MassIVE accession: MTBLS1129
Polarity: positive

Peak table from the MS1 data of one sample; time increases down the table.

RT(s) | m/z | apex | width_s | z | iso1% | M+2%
168 | 182.985 | 2.8e3 | 55 | - | - | -
168 | 245.138 | 2.6e3 | 2 | - | - | -
168 | 443.597 | 6.2e3 | 3 | 3 | 42 | -
168 | 509.765 | 2.6e3 | 2 | 2 | 57 | -
168 | 555.363 | 5.7e3 | 2 | 1 | 33 | -
169 | 462.254 | 6.2e3 | 2 | 1 | 22 | -
169 | 487.764 | 5.2e3 | 2 | - | - | -
169 | 487.513 | 4.6e3 | 2 | 2 | 60 | -
169 | 282.903 | 3.6e3 | 6 | - | - | -
169 | 236.999 | 3.1e3 | 5 | - | - | -
169 | 404.420 | 3.0e3 | 2 | - | - | -
169 | 658.687 | 2.6e3 | 5 | 3 | 89 | -
169 | 505.525 | 7.7e3 | 3 | - | - | -
169 | 505.272 | 6.2e3 | 3 | 2 | 84 | -
169 | 649.680 | 3.3e3 | 3 | 3 | 102 | -
169 | 673.359 | 3.0e3 | 3 | 3 | 113 | -
169 | 404.621 | 2.9e3 | 3 | - | - | -
169 | 656.683 | 4.4e3 | 2 | 3 | 126 | -
169 | 595.709 | 2.7e3 | 2 | - | - | -
170 | 595.908 | 5.1e3 | 2 | - | - | -
170 | 596.108 | 3.3e3 | 2 | - | - | -
170 | 497.238 | 4.1e3 | 2 | - | - | -
170 | 596.307 | 3.1e3 | 3 | - | - | -
170 | 631.344 | 1.2e4 | 2 | 2 | 66 | -
170 | 459.279 | 8.2e3 | 2 | 1 | 24 | -
170 | 421.235 | 5.6e3 | 2 | 3 | 66 | -
170 | 565.802 | 3.3e3 | 2 | 2 | 69 | -
170 | 433.884 | 3.1e3 | 2 | 3 | 65 | -
171 | 257.164 | 1.6e4 | 3 | - | - | -
171 | 473.756 | 4.1e3 | 3 | - | - | -
172 | 609.968 | 4.4e3 | 2 | 3 | 89 | -
172 | 734.332 | 2.9e3 | 2 | 2 | 78 | -
172 | 623.819 | 6.8e3 | 3 | 2 | 64 | -
172 | 565.603 | 1.1e4 | 2 | 3 | 95 | -
172 | 594.612 | 5.6e3 | 2 | 3 | 106 | -
172 | 730.078 | 5.3e3 | 2 | 3 | 118 | -
172 | 274.965 | 3.4e3 | 3 | - | - | -
172 | 443.597 | 4.1e3 | 2 | 3 | 87 | -
172 | 677.321 | 2.6e3 | 3 | - | - | -
173 | 615.658 | 4.3e3 | 2 | 3 | 98 | -
173 | 501.602 | 4.1e3 | 2 | 3 | 79 | -
173 | 416.226 | 3.7e3 | 3 | 1 | 30 | -
173 | 521.803 | 4.0e3 | 3 | - | - | -
173 | 499.595 | 3.8e3 | 3 | 3 | 69 | -
173 | 277.635 | 3.5e3 | 2 | - | - | -
174 | 588.956 | 3.3e3 | 2 | 3 | 83 | -
174 | 681.382 | 5.6e3 | 2 | 2 | 87 | -
174 | 637.867 | 3.4e3 | 3 | 2 | 65 | -
174 | 525.286 | 1.4e4 | 2 | 1 | 20 | -
174 | 503.307 | 3.2e3 | 3 | - | - | -
174 | 236.070 | 3.0e3 | 3 | - | - | -
175 | 462.742 | 5.2e3 | 3 | 2 | 54 | -
175 | 434.232 | 3.8e3 | 3 | - | - | -
175 | 542.289 | 2.8e3 | 5 | - | - | -
175 | 591.783 | 6.2e3 | 3 | 2 | 66 | -
175 | 542.040 | 2.7e3 | 3 | 2 | 90 | -
176 | 572.814 | 1.8e4 | 2 | 2 | 56 | -
176 | 394.861 | 6.4e3 | 2 | 3 | 51 | -
176 | 583.802 | 5.9e3 | 2 | 2 | 54 | -
176 | 471.758 | 3.3e3 | 3 | - | - | -
176 | 808.435 | 2.8e3 | 3 | 2 | 80 | -
176 | 471.009 | 1.7e4 | 2 | 2 | 53 | -
176 | 471.259 | 1.5e4 | 3 | - | - | -
176 | 627.674 | 9.4e3 | 2 | 3 | 95 | -
176 | 453.249 | 7.7e3 | 3 | 2 | 65 | -
176 | 453.499 | 7.6e3 | 3 | - | - | -
176 | 603.994 | 7.2e3 | 3 | 3 | 118 | -
176 | 274.968 | 3.3e3 | 4 | - | - | -
176 | 564.318 | 9.4e3 | 2 | 2 | 67 | -
176 | 630.354 | 3.6e3 | 2 | - | - | -
177 | 419.718 | 6.8e3 | 2 | - | - | -
177 | 599.843 | 1.1e4 | 2 | 2 | 57 | -
177 | 400.241 | 6.9e3 | 3 | 3 | 73 | -
177 | 610.844 | 3.8e3 | 2 | 2 | 71 | -
177 | 588.300 | 3.4e3 | 3 | 2 | 40 | -
177 | 514.802 | 3.2e3 | 3 | 2 | 60 | -
177 | 550.797 | 2.8e3 | 2 | 2 | 63 | -
177 | 412.875 | 2.7e3 | 3 | - | - | -
178 | 236.073 | 3.0e3 | 15 | - | - | -
178 | 282.907 | 4.1e3 | 6 | - | - | -
178 | 503.764 | 3.3e3 | 3 | 2 | 57 | -
178 | 274.965 | 3.6e3 | 7 | - | - | -
178 | 564.358 | 1.3e4 | 2 | 1 | 22 | -
178 | 569.312 | 5.9e3 | 2 | - | - | -
179 | 574.797 | 4.8e3 | 2 | 2 | 77 | -
179 | 575.048 | 4.7e3 | 2 | 2 | 40 | -
179 | 165.046 | 4.1e3 | 50 | - | - | -
179 | 459.232 | 2.7e3 | 2 | - | - | -
180 | 851.946 | 7.9e3 | 2 | 2 | 94 | -
180 | 612.333 | 2.8e3 | 2 | - | - | -
180 | 580.952 | 2.7e3 | 3 | 3 | 105 | -
180 | 666.347 | 2.7e3 | 3 | - | - | -
180 | 219.150 | 5.4e3 | 2 | - | - | -
180 | 241.130 | 4.7e3 | 2 | - | - | -
180 | 553.297 | 8.8e3 | 2 | 2 | 64 | -
180 | 183.185 | 2.9e3 | 2 | - | - | -
181 | 318.878 | 1.0e4 | 2 | - | - | -
181 | 231.907 | 8.0e3 | 35 | - | - | -
181 | 88.023 | 7.3e3 | 2 | - | - | -
181 | 100.113 | 5.8e3 | 2 | - | - | -
